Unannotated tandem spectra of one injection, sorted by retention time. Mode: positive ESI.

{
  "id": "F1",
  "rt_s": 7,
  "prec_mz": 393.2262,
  "ms2": {"59.0613": 59, "128.9436": 72, "149.0146": 792, "167.0257": 49, "195.0245": 178, "216.9357": 178, "270.9592": 251, "271.9251": 147, "272.9290": 168, "286.9564": 65, "288.9825": 65, "290.9014": 87, "290.9345": 65, "310.9640": 90, "332.9106": 139, "332.9390": 58, "332.9704": 70, "332.9852": 93, "374.9172": 394, "374.9443": 49, "376.2347": 999}
}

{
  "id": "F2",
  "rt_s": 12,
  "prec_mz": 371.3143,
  "ms2": {"59.0589": 862, "116.9614": 378, "129.0480": 81, "146.8658": 53, "184.8457": 67, "195.0247": 999, "232.9676": 208, "250.9784": 177, "268.2458": 122, "268.9329": 76, "292.9857": 270, "310.9850": 355, "328.9858": 258, "371.3096": 167}
}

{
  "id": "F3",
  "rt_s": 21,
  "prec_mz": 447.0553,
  "ms2": {"112.8899": 320, "114.8871": 356, "116.8853": 84, "156.0273": 108, "172.0191": 124, "173.0294": 125, "177.0321": 69, "179.0283": 277, "180.0348": 104, "181.0262": 70, "181.9852": 110, "212.0714": 126, "214.0274": 139, "225.0827": 116, "227.0916": 149, "232.9517": 138, "248.9246": 258, "260.7440": 84, "262.7416": 342, "264.7403": 561, "266.7357": 155, "271.0823": 277, "285.0319": 102, "287.0243": 117, "287.9876": 154, "300.0494": 194, "315.0705": 795, "336.6694": 134, "338.0313": 166, "338.6680": 999, "340.0284": 207, "340.6651": 469, "340.9809": 111, "342.0330": 80, "359.0520": 155, "403.0493": 259}
}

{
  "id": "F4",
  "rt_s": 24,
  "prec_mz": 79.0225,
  "ms2": {"61.0104": 183, "62.0179": 68, "62.9888": 101, "63.9967": 999, "79.0196": 750}
}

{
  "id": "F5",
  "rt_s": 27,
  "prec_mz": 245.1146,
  "ms2": {"103.0547": 28, "104.0632": 158, "187.0229": 403, "204.0489": 447, "245.1161": 999}
}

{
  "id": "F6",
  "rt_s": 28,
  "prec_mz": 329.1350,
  "ms2": {"114.8913": 87, "136.9400": 95, "159.1126": 102, "199.0346": 76, "229.1358": 204, "231.0355": 246, "231.0978": 123, "242.9635": 147, "247.0127": 999, "293.2002": 185}
}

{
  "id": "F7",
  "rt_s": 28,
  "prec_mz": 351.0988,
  "ms2": {"59.0625": 62, "96.9254": 79, "112.8947": 135, "136.9441": 78, "154.9284": 50, "209.1308": 39, "251.0273": 63, "252.9250": 188, "268.9914": 66, "269.0002": 164, "291.0774": 46, "334.2061": 373, "334.2207": 495, "351.0999": 999}
}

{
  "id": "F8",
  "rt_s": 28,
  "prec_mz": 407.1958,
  "ms2": {"94.9335": 143, "105.0727": 100, "106.0776": 50, "107.0763": 76, "112.8977": 999, "121.0653": 161, "122.0753": 81, "132.0780": 112, "136.9387": 394, "136.9766": 325, "136.9953": 114, "160.9014": 217, "166.9608": 316, "180.9701": 197, "210.8698": 522, "248.9438": 443, "287.1096": 124, "308.8484": 941, "309.0850": 129, "309.1081": 279, "309.1315": 129, "309.1458": 301, "309.1768": 129, "324.9498": 44, "325.1253": 44, "347.0678": 68, "347.0985": 91, "347.1524": 136, "372.2300": 94, "389.1891": 96, "390.1790": 565, "390.2004": 169}
}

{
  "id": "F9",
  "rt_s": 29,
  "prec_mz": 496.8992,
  "ms2": {"112.8960": 235, "136.9391": 786, "176.8737": 102, "218.9434": 617, "218.9529": 157, "234.9131": 222, "234.9278": 326, "283.1727": 129, "293.2110": 44, "316.9240": 999, "332.8958": 248, "398.9106": 153, "398.9272": 102, "411.2662": 207, "434.7346": 213, "434.7708": 195, "436.8618": 107}
}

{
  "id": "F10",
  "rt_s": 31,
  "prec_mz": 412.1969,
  "ms2": {"59.0623": 7, "163.1090": 12, "217.0225": 57, "250.9855": 61, "412.1922": 999}
}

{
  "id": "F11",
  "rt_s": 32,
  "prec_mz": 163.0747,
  "ms2": {"50.0221": 42, "77.0413": 466, "91.0587": 66, "105.0349": 999, "163.0780": 694}
}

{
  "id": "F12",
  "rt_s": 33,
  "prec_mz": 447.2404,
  "ms2": {"59.0636": 266, "60.0589": 14, "60.0679": 48, "106.0766": 13, "133.0636": 14, "183.0457": 13, "195.0367": 39, "310.1262": 11, "315.0912": 64, "349.1715": 17, "403.0677": 19, "430.1819": 26, "447.2344": 999}
}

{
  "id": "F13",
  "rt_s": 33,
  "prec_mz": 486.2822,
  "ms2": {"100.1143": 533, "105.0681": 48, "111.0911": 123, "387.1902": 92, "426.1368": 64, "486.2773": 999}
}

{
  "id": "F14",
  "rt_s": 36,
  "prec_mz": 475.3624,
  "ms2": {"59.0636": 174, "60.0673": 45, "100.1136": 93, "302.1874": 46, "376.2578": 985, "415.2033": 81, "415.2227": 42, "475.3605": 999}
}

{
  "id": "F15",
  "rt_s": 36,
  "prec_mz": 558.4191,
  "ms2": {"59.0518": 50, "117.0926": 80, "175.1321": 102, "233.1757": 82, "291.2135": 40, "349.2572": 26, "483.3550": 17, "541.3929": 409, "558.4173": 999}
}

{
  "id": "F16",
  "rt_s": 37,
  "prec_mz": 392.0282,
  "ms2": {"374.2417": 999, "375.2378": 166, "376.2639": 103}
}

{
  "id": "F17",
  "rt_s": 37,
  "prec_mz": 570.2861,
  "ms2": {"116.9684": 115, "152.9893": 40, "195.0357": 999, "570.2842": 848}
}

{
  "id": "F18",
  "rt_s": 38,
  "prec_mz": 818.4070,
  "ms2": {"119.0849": 104, "281.1387": 91, "387.1830": 210, "404.2045": 140, "415.2106": 999, "432.2365": 596, "443.2666": 71, "818.4080": 234}
}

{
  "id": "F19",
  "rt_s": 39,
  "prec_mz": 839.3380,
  "ms2": {"425.1351": 233, "453.1651": 999, "839.3385": 112}
}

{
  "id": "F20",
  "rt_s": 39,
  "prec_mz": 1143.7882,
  "ms2": {"376.2590": 553, "393.2852": 999, "751.5071": 287, "768.5332": 803, "1143.7792": 178}
}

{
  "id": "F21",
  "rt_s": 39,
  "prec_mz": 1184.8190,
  "ms2": {"434.3107": 999, "809.5584": 316, "1184.8046": 159}
}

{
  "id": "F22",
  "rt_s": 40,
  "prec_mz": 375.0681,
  "ms2": {"91.0541": 57, "256.9675": 285, "290.1831": 706, "294.0878": 305, "314.9083": 210, "314.9284": 421, "314.9848": 999, "318.1776": 423, "333.0067": 108, "358.2432": 336, "359.2202": 786}
}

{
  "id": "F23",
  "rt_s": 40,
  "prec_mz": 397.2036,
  "ms2": {"116.0590": 55, "119.0838": 449, "133.0627": 88, "142.0689": 121, "149.0215": 232, "216.9443": 187, "254.9647": 162, "256.9724": 427, "274.9754": 210, "276.9578": 127, "306.1938": 177, "317.0282": 180, "329.0037": 46, "336.9691": 140, "337.1034": 70, "379.2608": 99, "379.2779": 74, "380.2179": 49, "380.2732": 999}
}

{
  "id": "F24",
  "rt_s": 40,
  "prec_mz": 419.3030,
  "ms2": {"59.0618": 77, "119.0843": 63, "149.0182": 175, "195.0390": 170, "234.1535": 66, "315.1939": 51, "318.2128": 77, "337.1011": 231, "363.1819": 109, "374.2447": 999, "377.2521": 42, "384.2571": 108, "389.1838": 85, "402.2365": 115, "402.2697": 581}
}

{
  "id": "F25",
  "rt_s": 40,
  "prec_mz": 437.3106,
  "ms2": {"252.1688": 210, "336.2258": 547, "376.2597": 44, "377.2614": 300, "420.2846": 999}
}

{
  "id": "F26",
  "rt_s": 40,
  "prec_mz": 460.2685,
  "ms2": {"107.0851": 23, "119.0868": 265, "135.0791": 120, "147.0627": 21, "281.1405": 30, "338.9669": 24, "415.2086": 471, "443.2106": 79, "460.2639": 999}
}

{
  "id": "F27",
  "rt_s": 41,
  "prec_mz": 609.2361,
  "ms2": {"116.9672": 107, "195.0352": 999, "414.2236": 48, "415.2167": 110, "609.2337": 482}
}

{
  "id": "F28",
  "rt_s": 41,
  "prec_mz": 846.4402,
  "ms2": {"119.0856": 85, "281.1377": 57, "415.2095": 999, "432.2350": 474, "846.4394": 206}
}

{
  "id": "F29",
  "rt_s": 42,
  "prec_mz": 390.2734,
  "ms2": {"116.9662": 44, "117.9708": 27, "119.0439": 11, "195.0374": 37, "196.0376": 64, "209.1310": 27, "210.1111": 20, "218.1300": 34, "234.1425": 24, "270.1365": 40, "275.1766": 20, "275.1877": 17, "289.1883": 42, "292.2047": 12, "302.1842": 55, "306.2214": 12, "307.2110": 24, "316.2010": 123, "317.2069": 141, "349.0568": 26, "355.0706": 13, "355.2876": 26, "372.2292": 13, "373.2319": 13, "373.2675": 232, "373.3137": 34, "390.2744": 999}
}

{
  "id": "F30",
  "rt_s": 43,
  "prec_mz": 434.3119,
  "ms2": {"59.0633": 144, "119.0862": 57, "120.0890": 37, "121.0924": 9, "135.0803": 26, "136.0839": 14, "282.1424": 10, "283.1429": 11, "374.2430": 56, "376.2578": 24, "417.2158": 177, "434.3111": 999}
}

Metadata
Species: Mus musculus
Material: Kidney
Genotype: db/m control
Health: control
Method: positive ion mode
Data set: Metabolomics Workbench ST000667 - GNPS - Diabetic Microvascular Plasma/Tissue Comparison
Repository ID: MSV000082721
